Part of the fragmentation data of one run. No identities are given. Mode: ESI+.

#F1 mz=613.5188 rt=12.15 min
613.5178[22], 336.2221[18], 335.2198[100]

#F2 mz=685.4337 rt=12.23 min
685.4368[100], 682.5873[2]

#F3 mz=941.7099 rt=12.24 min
941.7076[100], 875.7019[5], 667.4531[6], 629.4842[7]

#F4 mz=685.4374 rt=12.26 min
685.4362[100]

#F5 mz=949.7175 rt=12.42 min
949.7136[100], 947.6844[1], 784.4774[1], 671.4849[1], 655.4738[1], 654.4790[5], 653.4710[11], 319.2247[2]

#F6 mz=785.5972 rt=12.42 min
785.5912[100], 783.6188[3], 597.4880[4], 529.3495[7], 505.3550[4], 504.2399[3], 325.2115[3], 211.0967[3], 167.9834[3], 124.0858[3]

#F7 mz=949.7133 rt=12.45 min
949.7126[100], 947.6926[1], 656.4951[1], 655.4836[1], 654.4837[4], 653.4742[10], 319.2242[3]

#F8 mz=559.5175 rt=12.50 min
559.5173[100], 559.4053[8]

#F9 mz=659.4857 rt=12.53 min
657.5132[10], 593.4999[11], 592.5001[56], 591.4957[100], 90.9764[4]

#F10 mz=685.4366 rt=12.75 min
685.4337[100], 618.5092[18], 617.5157[16]

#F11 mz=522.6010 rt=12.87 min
522.5990[29], 298.3071[3], 288.2906[7], 284.2677[9], 283.2636[88], 271.2836[9], 270.2799[100]

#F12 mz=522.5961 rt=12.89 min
522.5966[28], 288.2885[9], 284.2674[7], 283.2640[92], 271.2822[7], 270.2793[100]

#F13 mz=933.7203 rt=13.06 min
933.7183[100], 931.7065[7], 930.6550[2], 764.5215[2], 763.5115[4], 762.5148[7], 654.4880[2], 653.4768[4], 638.4746[2], 637.4802[10], 621.4865[2], 319.2249[3]

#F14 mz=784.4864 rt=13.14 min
784.4872[100], 741.4492[2], 601.5161[2], 505.2459[3], 504.2454[8], 461.2055[1], 440.2272[2], 439.2221[9], 325.2117[6], 185.9897[5], 185.0762[2], 184.0731[47], 167.9789[4]

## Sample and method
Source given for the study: food metagenome
Instrument: maXis
This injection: food source: plant; extract: ethanol-water (19:1); method: C18 reverse phase UHPLC, maXis Impact HD, ESI positive, LC-MS/MS; material: cicerchia
Data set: GFOP - Food - Italy - Italy plate1
